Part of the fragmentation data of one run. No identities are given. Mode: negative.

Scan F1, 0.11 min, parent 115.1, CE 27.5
114.9 ... 999; 71.1 ... 15; 96.8 ... 13

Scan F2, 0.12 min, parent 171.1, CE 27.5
171.1 ... 999; 127.0 ... 244; 152.9 ... 164; 125.0 ... 70; 126.0 ... 68; 152.1 ... 36; 128.0 ... 36; 142.3 ... 36
143.1 ... 31; 153.9 ... 30; 80.9 ... 13; 99.0 ... 9; 139.9 ... 9; 129.0 ... 8

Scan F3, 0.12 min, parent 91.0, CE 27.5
90.9 ... 999; 71.0 ... 75; 58.9 ... 60; 89.0 ... 11; 61.1 ... 7

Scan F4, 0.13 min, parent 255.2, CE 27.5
237.1 ... 999; 255.0 ... 463; 211.2 ... 274; 236.1 ... 245; 193.2 ... 152; 246.0 ... 124; 79.7 ... 117; 226.5 ... 107
192.0 ... 105; 245.1 ... 86; 113.2 ... 71; 195.0 ... 68; 210.6 ... 53; 198.0 ... 50

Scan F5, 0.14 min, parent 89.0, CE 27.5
89.0 ... 999; 88.0 ... 40

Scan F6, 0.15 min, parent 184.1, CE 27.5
165.1 ... 999; 139.1 ... 760; 89.0 ... 715; 155.1 ... 540; 123.1 ... 409; 138.5 ... 343; 140.1 ... 293; 68.9 ... 290
166.1 ... 232; 141.0 ... 213; 167.2 ... 209; 174.5 ... 183; 132.8 ... 156; 125.0 ... 137

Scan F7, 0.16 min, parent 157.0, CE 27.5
157.1 ... 999; 139.1 ... 84; 112.9 ... 47; 129.0 ... 14; 116.7 ... 14; 111.3 ... 11; 57.0 ... 10; 113.9 ... 9
112.1 ... 8; 98.9 ... 6

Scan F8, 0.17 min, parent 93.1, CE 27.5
92.9 ... 999; 92.0 ... 27

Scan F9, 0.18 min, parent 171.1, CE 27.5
171.1 ... 999; 153.2 ... 188; 127.1 ... 170; 152.0 ... 61; 110.9 ... 37; 126.3 ... 37; 125.0 ... 25; 75.0 ... 18
154.1 ... 14; 112.8 ... 14; 109.7 ... 13; 57.0 ... 13; 142.8 ... 12; 123.7 ... 11

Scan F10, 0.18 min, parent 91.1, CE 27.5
91.0 ... 999; 71.0 ... 91; 59.0 ... 61; 88.9 ... 34

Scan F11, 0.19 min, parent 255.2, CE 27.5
236.9 ... 999; 255.1 ... 659; 235.9 ... 225; 237.8 ... 149; 232.3 ... 127; 245.0 ... 93; 246.3 ... 78; 211.0 ... 71
167.7 ... 68; 238.5 ... 57; 197.0 ... 55; 250.9 ... 43; 195.3 ... 36; 212.4 ... 35

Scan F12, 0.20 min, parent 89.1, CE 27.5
88.9 ... 999; 87.9 ... 56

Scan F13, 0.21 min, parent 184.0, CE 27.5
139.0 ... 999; 88.9 ... 561; 165.0 ... 420; 141.1 ... 193; 139.9 ... 191; 155.0 ... 143; 56.9 ... 142; 68.9 ... 126
166.0 ... 119; 135.2 ... 112; 116.8 ... 100; 156.0 ... 82; 100.9 ... 67; 122.8 ... 67

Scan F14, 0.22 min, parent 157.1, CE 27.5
157.0 ... 999; 113.0 ... 71; 139.1 ... 59; 101.1 ... 16; 137.9 ... 12; 98.8 ... 11; 116.9 ... 9; 114.0 ... 6
129.1 ... 6

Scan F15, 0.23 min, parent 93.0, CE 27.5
93.0 ... 999; 92.0 ... 17

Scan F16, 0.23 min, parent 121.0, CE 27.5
120.9 ... 999; 77.0 ... 26

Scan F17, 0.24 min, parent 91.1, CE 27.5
90.9 ... 999; 59.1 ... 77; 70.9 ... 68; 89.0 ... 46

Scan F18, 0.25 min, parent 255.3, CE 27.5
236.8 ... 999; 255.3 ... 348; 237.8 ... 287; 246.2 ... 178; 223.8 ... 172; 210.9 ... 80; 234.2 ... 78; 183.2 ... 66
112.8 ... 64; 197.2 ... 61; 199.1 ... 49; 155.0 ... 47; 173.0 ... 42; 212.1 ... 36

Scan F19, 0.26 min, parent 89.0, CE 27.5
89.0 ... 999; 88.1 ... 79

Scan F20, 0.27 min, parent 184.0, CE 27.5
139.0 ... 999; 88.8 ... 678; 165.0 ... 360; 166.1 ... 265; 100.8 ... 153; 68.9 ... 147; 140.0 ... 147; 122.9 ... 136
57.0 ... 133; 119.1 ... 114; 96.9 ... 110; 141.2 ... 94; 126.9 ... 75; 137.0 ... 75

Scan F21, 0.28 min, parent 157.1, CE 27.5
157.1 ... 999; 139.1 ... 62; 113.0 ... 52; 111.0 ... 25; 138.3 ... 12; 112.0 ... 11; 100.9 ... 11; 95.1 ... 8
102.1 ... 6

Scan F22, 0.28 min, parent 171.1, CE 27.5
171.1 ... 999; 127.0 ... 282; 153.0 ... 260; 154.1 ... 93; 126.1 ... 56; 128.1 ... 34; 125.2 ... 29; 96.9 ... 24
109.1 ... 22; 130.1 ... 21; 152.2 ... 13; 87.1 ... 12; 123.3 ... 10; 95.0 ... 10

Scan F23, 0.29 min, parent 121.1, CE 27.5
121.0 ... 999; 77.0 ... 19; 78.1 ... 7

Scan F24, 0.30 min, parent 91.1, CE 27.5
90.9 ... 999; 71.0 ... 71; 88.8 ... 39; 58.8 ... 23

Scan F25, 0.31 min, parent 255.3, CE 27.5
236.9 ... 999; 255.3 ... 748; 236.1 ... 454; 238.1 ... 165; 210.2 ... 150; 246.7 ... 134; 211.1 ... 83; 193.1 ... 51
241.8 ... 47; 170.5 ... 47; 247.4 ... 37; 127.1 ... 35; 137.1 ... 31; 234.4 ... 29

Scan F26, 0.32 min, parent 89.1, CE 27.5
88.9 ... 999

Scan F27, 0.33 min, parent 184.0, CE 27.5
139.1 ... 999; 164.8 ... 466; 89.0 ... 390; 140.9 ... 155; 140.1 ... 139; 97.1 ... 106; 108.8 ... 96; 125.1 ... 78
142.0 ... 74; 112.0 ... 51; 155.0 ... 44; 56.9 ... 43; 91.9 ... 40; 165.8 ... 38

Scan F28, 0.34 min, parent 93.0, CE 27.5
92.9 ... 999

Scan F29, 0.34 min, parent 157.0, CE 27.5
157.1 ... 999; 113.0 ... 45; 138.9 ... 24; 111.1 ... 16; 112.0 ... 13; 95.1 ... 12; 126.0 ... 8; 128.1 ... 6

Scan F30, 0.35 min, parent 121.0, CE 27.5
120.9 ... 999; 77.0 ... 64

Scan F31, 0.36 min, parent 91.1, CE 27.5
91.0 ... 999; 70.9 ... 61; 59.0 ... 56; 88.9 ... 43

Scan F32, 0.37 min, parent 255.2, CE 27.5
237.0 ... 999; 255.3 ... 201; 211.1 ... 158; 246.0 ... 99; 237.9 ... 75; 241.8 ... 69; 236.0 ... 65; 247.1 ... 38
226.0 ... 27; 233.2 ... 23; 198.9 ... 21; 157.3 ... 21; 113.0 ... 20; 181.8 ... 19

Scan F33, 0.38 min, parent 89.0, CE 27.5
88.9 ... 999; 59.1 ... 5

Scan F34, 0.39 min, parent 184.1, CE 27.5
139.0 ... 999; 165.1 ... 653; 89.0 ... 357; 140.7 ... 234; 101.3 ... 168; 125.1 ... 155; 68.9 ... 130; 167.2 ... 105
166.0 ... 98; 141.3 ... 97; 137.1 ... 84; 91.8 ... 77; 168.1 ... 64; 155.2 ... 57

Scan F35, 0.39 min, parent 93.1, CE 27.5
92.9 ... 999; 92.3 ... 82

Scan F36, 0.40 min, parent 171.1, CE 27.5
171.1 ... 999; 153.1 ... 225; 127.1 ... 212; 152.1 ... 52; 154.1 ... 49; 108.9 ... 36; 128.0 ... 33; 111.1 ... 28
58.9 ... 21; 126.1 ... 18; 98.7 ... 16; 106.2 ... 15; 142.0 ... 15; 137.1 ... 12

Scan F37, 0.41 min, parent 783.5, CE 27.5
772.8 ... 999; 756.7 ... 943; 765.2 ... 755; 743.2 ... 693; 665.0 ... 465; 783.6 ... 379; 751.1 ... 281; 737.4 ... 261
648.0 ... 127; 766.1 ... 112

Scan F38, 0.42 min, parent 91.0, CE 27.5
91.0 ... 999; 59.0 ... 51; 71.0 ... 48; 89.0 ... 35

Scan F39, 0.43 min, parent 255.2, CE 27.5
236.8 ... 999; 211.1 ... 84; 255.5 ... 65; 155.0 ... 56; 237.8 ... 53; 185.3 ... 50; 238.5 ... 38; 247.0 ... 37
209.7 ... 30; 245.8 ... 25; 227.2 ... 25; 198.9 ... 23; 194.9 ... 20; 225.3 ... 18

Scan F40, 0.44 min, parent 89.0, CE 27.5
89.0 ... 999; 87.9 ... 58

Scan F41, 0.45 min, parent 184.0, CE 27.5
138.9 ... 999; 88.9 ... 818; 165.0 ... 585; 155.0 ... 276; 125.0 ... 222; 140.0 ... 147; 120.2 ... 107; 120.9 ... 107
101.1 ... 97; 68.9 ... 91; 153.0 ... 86; 124.1 ... 86; 95.9 ... 77; 154.2 ... 74

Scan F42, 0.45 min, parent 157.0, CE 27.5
157.1 ... 999; 113.0 ... 85; 139.0 ... 84; 95.1 ... 24; 127.1 ... 22; 115.0 ... 19; 101.0 ... 18; 111.1 ... 15
142.0 ... 15; 124.8 ... 11; 85.2 ... 11; 114.1 ... 8; 112.0 ... 6; 129.1 ... 5

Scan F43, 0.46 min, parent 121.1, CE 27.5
120.9 ... 999; 77.1 ... 47; 92.9 ... 6

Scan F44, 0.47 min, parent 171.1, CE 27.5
171.2 ... 999; 127.2 ... 194; 153.0 ... 157; 125.0 ... 92; 152.0 ... 62; 154.0 ... 45; 128.1 ... 24; 87.0 ... 20
99.1 ... 16; 126.1 ... 16; 112.1 ... 11; 109.1 ... 8; 113.1 ... 7; 85.1 ... 6

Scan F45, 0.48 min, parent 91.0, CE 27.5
90.9 ... 999; 70.9 ... 76; 59.0 ... 75; 88.9 ... 30

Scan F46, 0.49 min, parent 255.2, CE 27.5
236.9 ... 999; 255.2 ... 528; 236.0 ... 277; 244.9 ... 170; 245.9 ... 122; 211.0 ... 86; 210.3 ... 76; 237.8 ... 73
212.0 ... 66; 195.9 ... 38; 137.0 ... 36; 241.9 ... 30; 246.7 ... 21; 113.1 ... 20

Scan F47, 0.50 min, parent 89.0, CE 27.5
88.9 ... 999; 71.1 ... 6

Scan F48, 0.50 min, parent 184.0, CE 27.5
89.0 ... 999; 138.9 ... 930; 165.0 ... 553; 101.2 ... 327; 140.1 ... 264; 125.0 ... 187; 166.1 ... 159; 155.1 ... 136
140.9 ... 132; 121.0 ... 81; 110.0 ... 74; 68.8 ... 52; 153.1 ... 52; 124.0 ... 50

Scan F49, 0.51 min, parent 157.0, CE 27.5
157.0 ... 999; 113.2 ... 44; 140.0 ... 26; 113.9 ... 17; 139.0 ... 16; 99.1 ... 13; 59.0 ... 11; 101.1 ... 10
97.1 ... 9; 111.9 ... 6; 127.1 ... 5

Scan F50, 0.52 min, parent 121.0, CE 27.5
120.9 ... 999; 77.0 ... 48; 93.1 ... 12

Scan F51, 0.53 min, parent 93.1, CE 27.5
93.0 ... 999; 92.0 ... 27

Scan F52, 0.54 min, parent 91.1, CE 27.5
91.0 ... 999; 71.0 ... 74; 59.0 ... 44; 89.0 ... 14

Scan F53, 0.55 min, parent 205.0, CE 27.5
124.9 ... 999; 186.9 ... 691; 161.0 ... 43; 160.1 ... 22; 126.0 ... 20; 143.0 ... 17; 168.9 ... 11

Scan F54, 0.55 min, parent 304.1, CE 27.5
286.0 ... 999; 157.0 ... 525; 146.0 ... 157; 242.0 ... 153; 285.1 ... 96; 112.9 ... 51; 216.0 ... 33; 205.0 ... 18
259.0 ... 17

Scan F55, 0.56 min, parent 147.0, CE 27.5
129.0 ... 999; 146.9 ... 191

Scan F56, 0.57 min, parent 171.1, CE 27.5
78.8 ... 999; 171.0 ... 85; 126.9 ... 54; 152.9 ... 34

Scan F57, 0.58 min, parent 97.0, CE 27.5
97.0 ... 999; 79.0 ... 10

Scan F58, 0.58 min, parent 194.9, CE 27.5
177.0 ... 999; 96.9 ... 34

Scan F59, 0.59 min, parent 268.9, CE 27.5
171.1 ... 999; 250.9 ... 27

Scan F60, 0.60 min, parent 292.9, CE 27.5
195.0 ... 999

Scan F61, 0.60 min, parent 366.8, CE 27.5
269.0 ... 999

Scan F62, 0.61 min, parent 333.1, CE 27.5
152.9 ... 999; 240.9 ... 582; 154.0 ... 26; 242.1 ... 25; 171.1 ... 22

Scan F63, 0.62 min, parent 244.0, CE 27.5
146.1 ... 999; 96.9 ... 68; 182.0 ... 46; 199.6 ... 46; 181.3 ... 16; 127.9 ... 16

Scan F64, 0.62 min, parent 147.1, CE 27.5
128.0 ... 999; 129.0 ... 83; 102.0 ... 53; 146.9 ... 32

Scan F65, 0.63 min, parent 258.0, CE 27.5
171.0 ... 999; 239.0 ... 151; 195.8 ... 45; 152.9 ... 30; 240.0 ... 27; 213.4 ... 14; 96.9 ... 11

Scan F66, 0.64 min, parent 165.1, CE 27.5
146.9 ... 999; 128.9 ... 333; 165.0 ... 79; 74.9 ... 66; 84.9 ... 27; 98.9 ... 23; 57.0 ... 16; 123.9 ... 14

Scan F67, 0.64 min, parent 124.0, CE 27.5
124.1 ... 999

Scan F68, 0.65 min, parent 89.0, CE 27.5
89.1 ... 999; 88.1 ... 105

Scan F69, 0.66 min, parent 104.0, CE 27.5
104.1 ... 999; 74.1 ... 8

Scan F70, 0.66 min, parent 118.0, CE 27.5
118.0 ... 999; 74.0 ... 56

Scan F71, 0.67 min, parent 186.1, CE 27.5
167.0 ... 999; 147.0 ... 423; 148.0 ... 401; 165.9 ... 364; 168.0 ... 339; 124.0 ... 329; 92.1 ... 276; 118.0 ... 203
93.0 ... 178; 91.0 ... 160; 116.0 ... 152; 149.1 ... 139; 88.0 ... 136; 146.0 ... 135

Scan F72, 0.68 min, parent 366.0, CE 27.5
179.0 ... 999; 184.9 ... 296; 186.1 ... 256; 276.0 ... 73; 321.0 ... 71; 143.0 ... 64; 161.0 ... 60; 180.1 ... 55
306.0 ... 39; 280.9 ... 39; 246.2 ... 38; 348.3 ... 33; 274.9 ... 32; 118.9 ... 29

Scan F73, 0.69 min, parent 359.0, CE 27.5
273.9 ... 999; 179.0 ... 606; 273.0 ... 493; 315.0 ... 266; 220.8 ... 262; 242.1 ... 253; 274.8 ... 250; 341.3 ... 211
171.0 ... 190; 289.9 ... 157; 288.8 ... 147; 275.9 ... 128; 314.1 ... 123; 269.1 ... 111

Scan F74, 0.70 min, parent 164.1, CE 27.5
99.9 ... 999; 62.9 ... 752; 164.0 ... 180; 145.0 ... 61; 118.1 ... 35; 118.9 ... 34; 101.2 ... 16

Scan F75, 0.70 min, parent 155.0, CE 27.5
155.0 ... 999; 109.0 ... 699; 137.0 ... 225; 136.0 ... 71; 110.0 ... 12

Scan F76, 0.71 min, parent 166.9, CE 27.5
166.9 ... 999; 124.0 ... 373; 96.0 ... 8; 97.0 ... 5

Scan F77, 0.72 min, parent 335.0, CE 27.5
166.9 ... 999

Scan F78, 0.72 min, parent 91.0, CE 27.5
91.1 ... 999; 71.0 ... 41; 89.1 ... 32; 58.9 ... 28

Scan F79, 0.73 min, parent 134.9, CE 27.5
91.0 ... 999; 135.1 ... 218; 117.2 ... 41; 106.0 ... 31; 75.1 ... 14

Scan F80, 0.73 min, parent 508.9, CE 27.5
167.0 ... 999

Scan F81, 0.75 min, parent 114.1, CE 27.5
114.1 ... 999

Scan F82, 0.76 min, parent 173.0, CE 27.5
131.0 ... 999; 156.0 ... 141

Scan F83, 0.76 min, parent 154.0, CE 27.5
154.0 ... 999; 137.1 ... 227; 136.0 ... 221; 109.0 ... 23; 110.0 ... 22; 92.9 ... 13; 118.0 ... 13; 108.0 ... 9
72.0 ... 6

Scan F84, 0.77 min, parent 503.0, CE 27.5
425.0 ... 999; 484.9 ... 618; 280.9 ... 291; 221.1 ... 214; 179.0 ... 146; 262.8 ... 142; 484.3 ... 59; 466.9 ... 45
443.0 ... 32; 400.9 ... 29; 341.0 ... 15; 161.0 ... 11

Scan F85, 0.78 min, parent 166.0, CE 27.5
165.9 ... 999; 123.9 ... 235; 107.0 ... 88; 149.0 ... 34; 102.0 ... 22; 121.0 ... 19; 123.1 ... 12; 146.9 ... 10
122.1 ... 8; 137.0 ... 7; 80.9 ... 7; 93.0 ... 5

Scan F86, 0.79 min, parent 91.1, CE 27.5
91.1 ... 999; 71.0 ... 39; 59.1 ... 25; 89.0 ... 22

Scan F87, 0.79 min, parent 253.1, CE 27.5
179.1 ... 999; 161.0 ... 549; 119.0 ... 452; 143.0 ... 434; 100.9 ... 424; 112.9 ... 274; 89.0 ... 260; 178.4 ... 145
151.0 ... 122; 90.9 ... 115; 131.0 ... 115; 87.0 ... 69; 148.9 ... 61; 125.0 ... 45

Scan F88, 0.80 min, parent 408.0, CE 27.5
154.0 ... 999; 137.1 ... 23; 136.1 ... 13

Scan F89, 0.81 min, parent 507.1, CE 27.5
253.1 ... 999

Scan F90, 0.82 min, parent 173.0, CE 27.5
131.0 ... 999; 173.0 ... 187; 155.0 ... 35; 129.0 ... 13; 113.0 ... 12

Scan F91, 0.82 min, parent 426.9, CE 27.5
173.0 ... 999; 131.1 ... 61

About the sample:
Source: Rattus norvegicus
MS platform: Thermo Q Exactive Orbitrap
Study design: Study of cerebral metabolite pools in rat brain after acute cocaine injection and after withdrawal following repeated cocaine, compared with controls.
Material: brain tissue
Method: negative mode, reversed phase C18-PFP
This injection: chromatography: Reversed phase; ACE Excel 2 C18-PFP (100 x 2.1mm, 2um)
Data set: Cocaine administration and withdrawal
Accession: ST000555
